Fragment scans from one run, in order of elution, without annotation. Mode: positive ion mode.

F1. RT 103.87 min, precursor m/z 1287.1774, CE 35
567.2557: 33; 683.9268: 41; 734.5767: 32; 858.8784: 36; 918.6476: 28; 919.9507: 27; 938.8674: 50; 948.3691: 40; 961.8807: 25; 1003.8641: 100; 1005.8848: 41; 1007.9766: 70; 1042.8704: 22; 1082.8872: 37; 1115.1353: 37; 1118.4144: 45; 1122.8040: 41; 1233.1173: 24; 1242.3223: 21; 1256.8516: 30; 1268.6602: 80; 1269.6697: 58.

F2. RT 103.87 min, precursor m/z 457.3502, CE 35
137.0341: 6; 207.0424: 13; 261.1238: 100; 262.1089: 7; 267.1017: 4; 313.0816: 4; 315.2945: 30; 316.1814: 6; 369.2994: 10; 383.2882: 6; 393.2152: 12; 394.1880: 5; 397.2248: 10; 399.2083: 8; 411.3801: 11; 420.7924: 4; 421.4160: 4; 425.1378: 7; 438.3939: 19; 439.3389: 42; 440.2957: 5; 443.4112: 6.

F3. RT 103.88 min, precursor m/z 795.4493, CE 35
423.4535: 18; 469.3651: 60; 495.4394: 66; 523.3310: 42; 549.5198: 51; 613.6689: 7; 623.7307: 4; 695.5840: 8; 749.5256: 100; 750.8266: 4; 777.7575: 4.

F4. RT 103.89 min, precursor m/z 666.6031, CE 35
198.1554: 8; 283.1203: 9; 296.2972: 18; 324.6879: 6; 340.3598: 12; 365.3828: 7; 411.4808: 7; 464.5154: 6; 509.4973: 7; 553.5136: 12; 578.4361: 11; 592.8501: 7; 606.5324: 20; 608.6249: 8; 610.6573: 9; 621.8173: 9; 625.4765: 12; 630.9681: 7; 634.6894: 14; 647.7723: 74; 648.6960: 100; 649.6586: 27.

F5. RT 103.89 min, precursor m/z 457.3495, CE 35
207.0065: 7; 261.1328: 100; 262.2269: 10; 315.2805: 23; 331.2604: 7; 375.2149: 7; 383.2607: 5; 393.2220: 9; 394.2935: 6; 397.4521: 6; 401.3293: 5; 407.2675: 5; 410.7640: 12; 411.4346: 9; 412.1885: 7; 425.1529: 11; 429.1632: 4; 438.5257: 22; 439.3118: 27.

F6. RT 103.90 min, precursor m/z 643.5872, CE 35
312.3000: 39; 327.2935: 83; 331.2310: 24; 332.3436: 15; 389.4485: 44; 447.1953: 13; 456.5602: 15; 467.2556: 19; 473.5571: 15; 527.5734: 13; 545.3455: 13; 580.9398: 17; 583.6800: 16; 585.7715: 33; 595.3036: 13; 597.6194: 33; 599.3879: 34; 608.5110: 20; 612.4130: 14; 625.7411: 93; 626.5338: 100; 627.5103: 70.

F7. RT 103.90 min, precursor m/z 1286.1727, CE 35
639.3923: 40; 733.0635: 27; 859.8340: 26; 867.8992: 41; 915.8990: 40; 980.9491: 43; 1006.1785: 83; 1027.8472: 28; 1033.5558: 25; 1036.4043: 34; 1059.9695: 32; 1063.6367: 56; 1092.1914: 36; 1131.6477: 53; 1166.2633: 35; 1185.6526: 31; 1228.0719: 54; 1240.8325: 37; 1242.0706: 56; 1247.1592: 74; 1260.0542: 26; 1270.5192: 100.

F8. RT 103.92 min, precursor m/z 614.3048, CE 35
331.3332: 12; 361.1563: 16; 371.2399: 18; 509.5378: 32; 510.5641: 14; 524.7643: 11; 532.4708: 15; 539.2317: 12; 550.4446: 23; 552.7482: 14; 553.4589: 19; 554.8595: 11; 567.6678: 100; 568.6625: 33; 570.6935: 18; 577.8406: 13; 578.6602: 12; 582.5358: 12; 585.9966: 11; 595.5363: 75; 596.4770: 83; 597.6279: 19.

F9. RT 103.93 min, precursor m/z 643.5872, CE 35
309.2587: 12; 327.3894: 38; 331.3043: 23; 335.3136: 21; 391.1663: 10; 469.4381: 12; 501.5823: 10; 509.7307: 19; 527.4957: 11; 550.4095: 9; 567.5792: 10; 568.6529: 12; 580.7267: 12; 581.4584: 9; 583.5624: 17; 585.6457: 24; 597.6790: 16; 599.4944: 24; 608.8300: 12; 625.5963: 36; 626.5493: 100; 627.4577: 45.

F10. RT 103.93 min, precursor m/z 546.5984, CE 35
209.2678: 9; 237.2104: 10; 265.3028: 16; 282.2285: 16; 349.3423: 23; 442.2809: 13; 465.2230: 13; 470.4045: 12; 473.3801: 15; 479.1411: 13; 483.3752: 30; 485.8116: 12; 487.5076: 26; 489.8049: 12; 497.6615: 16; 501.3078: 28; 503.5256: 12; 505.3640: 10; 511.3006: 14; 515.0883: 17; 528.4002: 100; 529.3139: 77.

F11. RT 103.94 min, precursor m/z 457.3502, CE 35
207.1379: 11; 243.1891: 4; 261.1559: 100; 262.2205: 8; 309.2230: 5; 315.2659: 43; 327.2174: 4; 352.7602: 5; 369.4350: 6; 371.4173: 6; 393.2945: 9; 395.2682: 5; 397.4524: 7; 407.1425: 6; 410.0443: 5; 411.3316: 17; 412.3136: 10; 425.2923: 15; 426.2785: 6; 438.3462: 13; 439.3255: 27; 440.3899: 8.

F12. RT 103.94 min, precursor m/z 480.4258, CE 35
239.2244: 100; 293.1601: 5; 416.8801: 8; 435.2228: 33; 449.2029: 5; 461.5179: 5; 462.4394: 14.

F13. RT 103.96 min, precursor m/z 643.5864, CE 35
273.1761: 17; 283.2699: 8; 287.0884: 13; 389.4538: 15; 415.2984: 14; 432.7477: 9; 433.3894: 8; 469.4845: 7; 561.4218: 9; 567.6296: 13; 579.5845: 16; 583.7390: 9; 584.5613: 8; 585.7074: 16; 593.4153: 11; 596.5789: 9; 597.3665: 18; 598.7009: 8; 611.5623: 22; 614.3354: 9; 624.7769: 32; 625.5572: 100.

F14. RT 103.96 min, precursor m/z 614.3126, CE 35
307.3604: 72; 335.3922: 15; 365.1969: 15; 376.7305: 13; 381.1190: 11; 509.4753: 12; 522.8586: 12; 525.4285: 22; 532.5611: 13; 539.0367: 11; 550.3315: 31; 551.4631: 11; 553.5317: 15; 555.0253: 12; 564.3484: 29; 567.7163: 100; 568.6664: 33; 570.8516: 11; 582.4844: 11; 595.5204: 92; 596.4362: 88; 597.5320: 15.

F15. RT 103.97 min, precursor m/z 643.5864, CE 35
327.2836: 27; 331.2463: 48; 335.3136: 41; 389.4157: 27; 390.3843: 15; 407.1984: 17; 434.0876: 15; 453.3460: 20; 583.8629: 37; 585.7574: 33; 594.9028: 17; 597.6317: 18; 598.4340: 16; 599.6135: 42; 601.5560: 25; 608.2744: 15; 612.3654: 26; 613.2065: 16; 616.7421: 13; 625.6913: 87; 626.5878: 100; 627.5737: 70.

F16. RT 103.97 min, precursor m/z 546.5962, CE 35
292.3624: 8; 294.3088: 100; 349.1585: 51; 350.3171: 33; 368.3049: 7; 431.8032: 8; 433.1544: 7; 449.6531: 7; 468.5131: 6; 484.6599: 7; 486.4482: 9; 487.6630: 29; 488.5495: 12; 497.4152: 9; 499.5787: 8; 500.7471: 10; 503.0815: 8; 503.6887: 10; 504.8305: 9; 510.0639: 6; 528.4811: 63; 529.5135: 10.

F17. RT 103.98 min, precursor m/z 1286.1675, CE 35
657.5287: 35; 728.7612: 19; 743.9802: 14; 860.1764: 14; 863.0103: 19; 881.0951: 17; 975.6859: 12; 976.5985: 13; 1006.0022: 100; 1007.4213: 41; 1009.2292: 18; 1103.4326: 16; 1157.9098: 17; 1187.2640: 15; 1215.3420: 14; 1228.9412: 40; 1244.1338: 34; 1244.8300: 17; 1251.0156: 15; 1269.7334: 30; 1270.5817: 19; 1271.9919: 15.

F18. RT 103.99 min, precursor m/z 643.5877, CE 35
287.0699: 20; 312.3549: 69; 331.3777: 17; 347.1193: 11; 389.4103: 28; 433.1725: 12; 495.4792: 14; 561.4043: 12; 567.5821: 15; 579.4639: 21; 582.7236: 20; 583.6735: 11; 585.8065: 22; 593.3195: 14; 596.9195: 42; 597.7899: 17; 607.2021: 11; 611.5803: 13; 624.2404: 12; 624.9177: 41; 625.5684: 100; 626.5024: 12.

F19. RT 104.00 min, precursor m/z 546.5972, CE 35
297.3690: 100; 349.4085: 8; 351.3873: 9; 369.1473: 4; 378.9393: 5; 405.7050: 4; 441.4700: 5; 446.2700: 8; 458.7464: 7; 459.5285: 6; 465.1406: 18; 483.5162: 7; 486.3807: 6; 488.4195: 6; 489.4598: 5; 497.3880: 5; 501.1987: 4; 510.4367: 7; 511.3085: 4; 527.3124: 9; 528.5692: 34; 529.4163: 38.

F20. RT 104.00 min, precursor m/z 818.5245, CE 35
301.2542: 22; 327.3022: 36; 389.3437: 36; 448.9855: 29; 452.9621: 22; 501.5535: 28; 505.5411: 25; 507.6207: 68; 527.2090: 27; 563.6000: 51; 658.1297: 28; 684.7524: 28; 731.9075: 23; 733.9016: 21; 742.6321: 40; 757.7905: 100; 759.9979: 48; 773.1693: 22; 781.6690: 38; 799.7457: 82; 800.4967: 72; 801.3693: 38.

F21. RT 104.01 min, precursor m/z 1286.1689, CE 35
457.2875: 51; 653.8568: 45; 859.5012: 42; 874.9841: 83; 889.7175: 38; 892.7123: 60; 907.3063: 40; 917.7283: 55; 976.4894: 49; 1005.9790: 93; 1006.7399: 39; 1009.0586: 43; 1034.0442: 61; 1036.0524: 41; 1039.3699: 40; 1098.6796: 91; 1197.4348: 72; 1202.8142: 67; 1243.2424: 49; 1255.8813: 38; 1270.1451: 100; 1273.7371: 56.

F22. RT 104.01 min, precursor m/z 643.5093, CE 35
287.1654: 10; 336.3970: 14; 351.2269: 10; 389.0762: 13; 389.7642: 10; 432.9540: 21; 483.2534: 10; 509.5590: 16; 561.6478: 12; 567.4068: 11; 579.2903: 26; 580.3962: 12; 583.8605: 13; 585.6019: 35; 593.3731: 16; 596.9518: 40; 600.5034: 10; 607.5021: 12; 611.3017: 19; 614.7236: 18; 624.8946: 70; 625.5297: 100.

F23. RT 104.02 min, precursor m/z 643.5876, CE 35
287.2043: 10; 331.3380: 13; 335.3976: 53; 389.3751: 13; 432.9141: 8; 447.4355: 8; 455.2608: 9; 509.5283: 8; 555.5779: 9; 561.3337: 9; 567.5410: 10; 568.4551: 8; 583.5750: 13; 584.5650: 6; 585.7458: 17; 593.4362: 7; 597.2893: 11; 599.4744: 8; 611.2908: 15; 624.6199: 26; 625.4368: 100; 626.5734: 17.

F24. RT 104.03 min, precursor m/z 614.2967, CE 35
287.1492: 9; 331.2540: 12; 451.3312: 8; 509.5048: 19; 510.5820: 14; 523.3756: 14; 525.5374: 16; 538.7605: 9; 546.5189: 12; 550.2507: 22; 551.4452: 9; 553.4666: 29; 554.7087: 10; 555.5561: 19; 564.5966: 8; 567.7594: 100; 568.6303: 31; 569.6798: 8; 582.4716: 23; 585.6544: 8; 595.5547: 83; 596.5640: 57.

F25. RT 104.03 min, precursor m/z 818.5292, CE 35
327.2440: 27; 331.3701: 19; 447.4834: 23; 501.5583: 17; 505.4877: 14; 527.5423: 29; 563.6111: 20; 587.6343: 18; 591.2079: 15; 684.3271: 15; 713.7680: 19; 727.6766: 29; 729.7476: 14; 747.7136: 14; 757.7350: 23; 758.5460: 23; 771.7979: 31; 773.5837: 33; 781.9641: 14; 786.4598: 14; 799.7855: 100; 800.8682: 39.

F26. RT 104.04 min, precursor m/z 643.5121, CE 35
286.8790: 8; 331.2217: 16; 385.3078: 9; 389.4467: 18; 409.7203: 10; 415.4525: 11; 433.0178: 21; 469.3143: 8; 555.3589: 11; 561.4269: 14; 567.6712: 25; 575.5613: 10; 579.3152: 17; 583.6288: 14; 585.3655: 24; 593.4752: 16; 597.1833: 37; 598.6024: 11; 611.4078: 23; 624.8088: 57; 625.5168: 100; 626.6138: 12.

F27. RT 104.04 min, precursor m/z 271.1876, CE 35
111.1323: 6; 121.1278: 9; 122.9097: 9; 130.1640: 8; 158.0363: 86; 172.8912: 12; 197.1730: 12; 199.0886: 6; 201.2584: 9; 211.0443: 11; 215.1788: 6; 225.1601: 9; 227.1053: 6; 227.8738: 10; 229.0638: 11; 229.9913: 7; 235.2035: 17; 239.1238: 9; 240.8207: 6; 243.1994: 14; 253.2079: 100; 254.1738: 13.

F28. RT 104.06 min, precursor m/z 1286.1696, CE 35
503.2997: 16; 752.7013: 6; 799.9933: 6; 858.4800: 18; 869.8539: 8; 949.6151: 7; 1022.1562: 8; 1029.9385: 15; 1066.5505: 12; 1081.7184: 8; 1098.0964: 8; 1156.2865: 6; 1224.1265: 8; 1225.2131: 20; 1230.7375: 14; 1239.8129: 16; 1242.3164: 9; 1244.1882: 9; 1245.8085: 10; 1267.6514: 6; 1268.5586: 11; 1286.1743: 100.

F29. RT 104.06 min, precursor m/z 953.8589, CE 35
627.1069: 14; 641.4553: 15; 669.7524: 20; 670.6203: 11; 671.8316: 51; 672.8492: 18; 698.5342: 22; 702.5475: 9; 769.8367: 15; 836.1825: 9; 865.3259: 11; 866.2070: 13; 885.8398: 9; 888.3995: 13; 892.8475: 9; 893.7932: 14; 896.2712: 14; 907.7232: 10; 934.7190: 27; 935.9056: 38; 936.9234: 100; 937.7325: 10.

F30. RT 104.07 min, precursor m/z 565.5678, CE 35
237.0684: 5; 253.1994: 80; 254.0990: 12; 281.2979: 100; 282.2864: 41; 296.3279: 8; 297.7133: 5; 299.3138: 34; 419.4048: 5; 425.0182: 4; 465.4152: 6; 503.5528: 7; 505.4849: 5; 546.3096: 6; 547.5652: 51; 548.7626: 9; 565.5616: 47.

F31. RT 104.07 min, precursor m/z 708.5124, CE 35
225.1167: 87; 227.0057: 38; 287.1478: 40; 402.3312: 42; 423.6929: 34; 433.3818: 72; 437.3997: 89; 492.4943: 49; 505.5376: 100; 510.6749: 34; 511.5938: 49; 519.5165: 51; 566.6912: 73; 589.2375: 50; 594.6391: 40; 619.4687: 46; 632.6884: 38; 637.0939: 36; 662.7943: 36; 680.4348: 43; 689.4564: 66; 690.8286: 83.

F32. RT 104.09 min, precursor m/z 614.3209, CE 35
325.2870: 10; 331.3190: 13; 372.3998: 11; 389.3137: 8; 483.4092: 14; 493.5042: 9; 497.8392: 13; 524.8712: 14; 525.6796: 8; 539.5985: 22; 549.9001: 10; 550.8012: 18; 553.5765: 25; 554.8322: 8; 564.3599: 9; 567.7244: 87; 568.7585: 24; 569.6696: 11; 577.8119: 14; 582.2609: 13; 595.5170: 50; 596.5945: 100.

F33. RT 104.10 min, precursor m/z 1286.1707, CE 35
508.8649: 16; 554.6599: 45; 586.6285: 21; 743.5730: 20; 772.8264: 22; 840.8846: 29; 961.7833: 23; 990.3315: 25; 1006.0583: 100; 1033.9578: 29; 1052.6680: 18; 1053.4987: 24; 1081.9879: 21; 1141.3451: 15; 1143.7953: 16; 1169.3794: 25; 1198.5894: 20; 1227.7695: 27; 1228.8436: 51; 1240.5811: 20; 1243.2220: 27; 1267.9629: 30.

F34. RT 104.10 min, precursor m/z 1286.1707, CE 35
465.3334: 36; 525.5873: 48; 601.7502: 36; 608.7284: 49; 641.5114: 50; 742.5986: 33; 771.7501: 38; 970.0374: 31; 1005.2921: 51; 1005.9276: 77; 1014.5928: 67; 1032.3058: 57; 1041.0569: 48; 1068.3029: 100; 1112.8939: 42; 1166.2773: 56; 1167.5603: 52; 1191.1787: 64; 1198.3119: 35; 1226.1818: 60; 1241.6604: 79; 1266.0190: 93.

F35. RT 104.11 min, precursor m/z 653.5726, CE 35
201.1519: 18; 215.0864: 16; 255.0250: 14; 309.3542: 15; 313.2043: 17; 323.3087: 14; 355.3925: 14; 369.1783: 20; 371.0205: 23; 383.3109: 100; 389.0493: 19; 398.4901: 15; 401.4462: 39; 406.8654: 15; 563.3002: 14; 571.5327: 13; 589.4167: 32; 607.2667: 31; 621.2589: 41; 634.7124: 89; 635.5795: 98; 636.7287: 23.

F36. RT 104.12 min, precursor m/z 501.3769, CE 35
305.2786: 100; 306.2509: 4; 315.0859: 5; 319.1827: 8; 347.3201: 6; 363.6778: 4; 399.4735: 5; 401.0860: 4; 427.3351: 5; 437.2885: 8; 439.3145: 5; 441.4329: 14; 443.5398: 8; 451.4716: 4; 455.2666: 17; 457.3973: 9; 459.3196: 4; 465.3821: 5; 473.7269: 4; 482.6927: 14; 483.4265: 29; 485.1241: 5.

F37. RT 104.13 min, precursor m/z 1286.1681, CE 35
515.2958: 40; 891.7919: 28; 903.0551: 32; 914.4369: 27; 915.6420: 28; 955.6101: 34; 961.7885: 76; 1006.2878: 74; 1008.4124: 40; 1017.3929: 32; 1060.7906: 41; 1112.9561: 38; 1114.0286: 55; 1195.7444: 37; 1239.1290: 39; 1240.0444: 72; 1241.0006: 41; 1242.0200: 27; 1247.8198: 30; 1250.4841: 26; 1258.2067: 70; 1267.9001: 100.

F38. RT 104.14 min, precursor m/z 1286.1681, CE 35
801.7358: 30; 876.4971: 36; 901.1444: 56; 915.5807: 35; 949.0046: 29; 958.7108: 43; 962.1481: 37; 973.3478: 40; 979.7383: 38; 988.7859: 38; 1004.9148: 100; 1005.8940: 93; 1007.7637: 73; 1099.1306: 37; 1150.4304: 37; 1173.2225: 33; 1211.7676: 52; 1227.7717: 58; 1240.7786: 56; 1242.6224: 52; 1252.1654: 41; 1268.9053: 34.

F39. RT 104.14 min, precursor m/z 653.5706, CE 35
215.1422: 10; 255.0367: 16; 313.0223: 18; 355.4409: 15; 369.2287: 15; 371.3287: 21; 383.3616: 49; 389.3358: 10; 398.4403: 9; 401.3553: 28; 551.3075: 9; 553.6236: 13; 571.5458: 9; 589.4532: 28; 592.7759: 10; 603.3159: 10; 607.5179: 17; 608.4529: 13; 621.2568: 19; 634.9989: 100; 635.6682: 78; 636.7004: 21.

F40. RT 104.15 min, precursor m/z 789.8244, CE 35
301.3748: 23; 303.2276: 19; 361.3790: 40; 393.7233: 17; 477.2488: 18; 481.3046: 17; 507.1685: 29; 509.5853: 49; 510.5858: 28; 533.5728: 22; 534.5436: 18; 537.5792: 19; 543.8652: 23; 574.7089: 20; 731.4852: 27; 732.7217: 17; 733.6434: 23; 743.7473: 29; 746.4575: 25; 767.7250: 31; 771.6307: 100; 772.6428: 35.

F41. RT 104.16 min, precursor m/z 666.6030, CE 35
250.9471: 9; 297.1950: 7; 318.3885: 7; 378.7997: 8; 385.4586: 16; 414.8426: 10; 457.5184: 21; 465.1403: 22; 465.7659: 9; 479.2099: 12; 495.7298: 8; 549.7671: 11; 562.4709: 7; 595.8849: 7; 604.8953: 10; 607.6209: 15; 624.7009: 9; 625.7062: 8; 643.0076: 8; 649.4842: 100; 650.5703: 9; 652.0361: 11.

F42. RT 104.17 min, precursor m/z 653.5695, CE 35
187.0650: 15; 215.1967: 21; 255.0901: 16; 309.3707: 35; 313.0909: 48; 323.0824: 19; 331.0515: 16; 351.1215: 21; 355.3481: 19; 370.8759: 27; 383.3958: 94; 389.3811: 23; 401.2477: 50; 565.5832: 17; 589.5225: 39; 607.3493: 68; 608.2094: 15; 617.2289: 19; 621.3724: 66; 634.6000: 100; 635.5733: 89; 636.6877: 33.

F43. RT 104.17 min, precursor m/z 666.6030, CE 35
242.2143: 21; 290.1630: 10; 328.4084: 10; 389.4135: 10; 411.3577: 11; 486.8159: 10; 496.2389: 12; 509.0826: 18; 510.5819: 9; 515.3054: 13; 558.0575: 14; 597.5005: 41; 608.4334: 21; 610.7371: 8; 623.7206: 16; 625.6105: 28; 632.5223: 18; 640.8535: 27; 642.7037: 13; 643.6284: 33; 650.4736: 100; 651.5468: 25.

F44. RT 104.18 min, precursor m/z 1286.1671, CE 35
461.5099: 24; 481.4518: 18; 607.6787: 23; 631.6343: 25; 700.9044: 27; 706.6490: 16; 865.7999: 45; 1003.8866: 13; 1005.7491: 100; 1007.9353: 8; 1008.6124: 11; 1057.7749: 17; 1097.2104: 11; 1128.0886: 18; 1196.7135: 19; 1199.0472: 25; 1201.1953: 11; 1242.0374: 11; 1242.6433: 22; 1248.6279: 12; 1254.0999: 22; 1259.2358: 22.

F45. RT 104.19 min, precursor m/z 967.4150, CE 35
567.4506: 21; 579.4410: 20; 636.9610: 29; 641.5366: 48; 656.7368: 22; 684.0236: 57; 684.8249: 54; 685.8261: 100; 686.7740: 21; 695.8380: 25; 712.9395: 22; 738.4089: 25; 756.0298: 21; 881.8432: 26; 920.8819: 53; 921.9140: 20; 923.0195: 53; 931.9103: 34; 935.2819: 32; 948.7816: 58; 950.0870: 72; 951.1863: 30.

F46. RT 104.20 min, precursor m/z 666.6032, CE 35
296.7801: 12; 387.4154: 12; 389.2917: 14; 417.6631: 12; 438.9894: 20; 445.4695: 14; 451.4052: 22; 465.1577: 13; 495.5294: 20; 510.7706: 10; 520.5742: 15; 595.1600: 13; 604.9343: 10; 607.4851: 18; 608.4437: 12; 609.7651: 11; 621.3906: 15; 623.4363: 19; 625.3533: 35; 648.5840: 32; 649.6643: 100; 650.5436: 18.

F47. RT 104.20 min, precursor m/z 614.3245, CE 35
255.0895: 11; 307.2759: 46; 308.0895: 11; 331.1878: 8; 335.2889: 17; 358.2570: 12; 367.4425: 9; 421.2921: 8; 483.4427: 11; 499.3671: 8; 509.5116: 17; 525.5791: 8; 550.4726: 19; 552.6292: 8; 553.5475: 14; 564.4472: 8; 567.6014: 58; 568.4859: 59; 569.4509: 17; 586.6151: 8; 595.6169: 100; 596.5499: 66.

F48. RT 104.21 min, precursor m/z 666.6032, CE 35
313.1349: 28; 370.9947: 16; 386.2501: 18; 406.8708: 29; 409.3644: 17; 415.9677: 13; 419.2161: 14; 451.7363: 30; 477.3045: 14; 479.4387: 17; 511.7451: 14; 534.2297: 16; 551.6103: 18; 568.4144: 27; 571.5475: 16; 623.6960: 97; 625.2989: 55; 626.6388: 52; 632.6771: 30; 650.1655: 78; 650.8824: 100; 651.7698: 49.

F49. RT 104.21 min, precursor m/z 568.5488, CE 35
330.3734: 13; 523.2762: 4; 550.0455: 6; 550.6957: 100; 551.6264: 7.

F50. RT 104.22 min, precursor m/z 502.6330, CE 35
161.1604: 10; 281.3394: 14; 305.3625: 27; 306.2598: 17; 309.3290: 9; 331.2961: 22; 346.8379: 9; 387.3062: 9; 414.3258: 17; 423.2798: 13; 430.4914: 10; 432.2617: 10; 439.1407: 10; 444.3015: 14; 446.5397: 14; 457.4700: 9; 458.3408: 16; 461.3965: 20; 470.9999: 15; 474.4375: 14; 484.3413: 100; 485.3397: 34.

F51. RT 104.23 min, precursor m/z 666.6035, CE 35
245.2745: 7; 324.1999: 12; 410.3043: 6; 424.3949: 7; 438.5198: 7; 440.3359: 6; 452.7028: 7; 465.3236: 7; 510.4605: 16; 534.5764: 7; 538.7817: 8; 569.3198: 9; 605.7186: 7; 609.3062: 8; 610.2061: 21; 620.7143: 22; 621.7598: 7; 630.3331: 17; 637.1995: 9; 647.4241: 15; 648.7105: 100; 649.9572: 14.

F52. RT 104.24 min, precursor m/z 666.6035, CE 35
253.2932: 14; 311.1805: 15; 385.2684: 21; 397.4843: 33; 403.2465: 11; 415.6564: 11; 452.7258: 12; 458.6627: 13; 483.4156: 11; 497.0899: 13; 509.5143: 16; 535.4002: 15; 554.6252: 12; 580.0827: 11; 609.5593: 29; 611.5164: 19; 621.6327: 14; 625.6708: 50; 642.9573: 12; 648.9578: 49; 649.6173: 100; 650.8224: 11.

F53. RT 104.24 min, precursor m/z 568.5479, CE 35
330.3370: 11; 550.6656: 100.

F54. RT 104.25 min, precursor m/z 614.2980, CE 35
221.1724: 12; 287.9542: 11; 291.7054: 10; 331.2565: 14; 425.3695: 9; 464.1695: 18; 499.5106: 10; 525.6125: 9; 532.2642: 11; 539.2118: 10; 550.7289: 14; 553.5844: 27; 554.7349: 10; 555.7216: 11; 567.6866: 100; 568.6354: 31; 578.7290: 12; 582.4904: 9; 583.4937: 9; 595.5563: 93; 596.4686: 74; 597.8398: 15.

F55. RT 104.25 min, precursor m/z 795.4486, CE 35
269.1163: 5; 423.3911: 11; 469.3912: 50; 477.3110: 11; 495.4390: 54; 523.4500: 19; 549.3748: 36; 613.5021: 9; 695.6043: 9; 737.6923: 4; 749.5596: 100; 776.2657: 4; 777.0829: 5.

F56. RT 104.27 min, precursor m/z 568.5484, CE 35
550.6608: 100; 551.6810: 9.

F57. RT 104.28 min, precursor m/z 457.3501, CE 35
261.1936: 100; 309.3365: 16; 315.2073: 28; 327.3813: 8; 331.2000: 19; 345.0164: 10; 357.0771: 11; 369.3026: 8; 372.7660: 8; 375.3119: 8; 393.3878: 22; 397.3931: 15; 401.4759: 20; 407.0270: 15; 408.1035: 11; 412.4497: 9; 413.4892: 8; 421.1916: 9; 426.2818: 11; 438.4879: 21; 439.4662: 44; 440.3468: 15.

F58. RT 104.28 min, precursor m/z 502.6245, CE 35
169.0248: 18; 208.1289: 18; 287.3607: 30; 292.0412: 16; 305.1520: 34; 306.3027: 71; 320.3145: 18; 328.8553: 16; 373.1544: 16; 398.3849: 18; 414.1781: 15; 443.3901: 24; 444.4982: 30; 456.0914: 18; 457.4746: 21; 459.2478: 32; 466.5398: 27; 469.4466: 19; 472.3932: 18; 474.4308: 19; 484.5562: 100; 485.4685: 19.

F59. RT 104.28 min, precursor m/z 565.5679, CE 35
253.1462: 55; 254.2339: 5; 281.3486: 97; 294.7122: 7; 296.6805: 6; 298.0568: 9; 299.3228: 32; 309.3826: 100; 327.4028: 32; 393.4755: 5; 465.5180: 4; 505.5446: 9; 507.5372: 7; 519.4312: 7; 547.4807: 72; 548.5925: 15.

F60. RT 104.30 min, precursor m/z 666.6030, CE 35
255.2694: 24; 308.3293: 11; 311.3737: 21; 322.1548: 11; 371.4449: 13; 393.0869: 24; 437.4957: 17; 454.5425: 20; 472.4675: 12; 481.5755: 14; 495.5535: 15; 567.7075: 14; 594.7787: 11; 608.9684: 11; 620.9929: 13; 623.3200: 22; 624.6765: 14; 630.5110: 33; 638.4010: 19; 647.8409: 53; 648.8145: 100; 650.1724: 19.

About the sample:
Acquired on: LTQ-FT (Thermo Fisher Scientific)
Sample: blank injection
Data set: LC-MS analysis of parsley
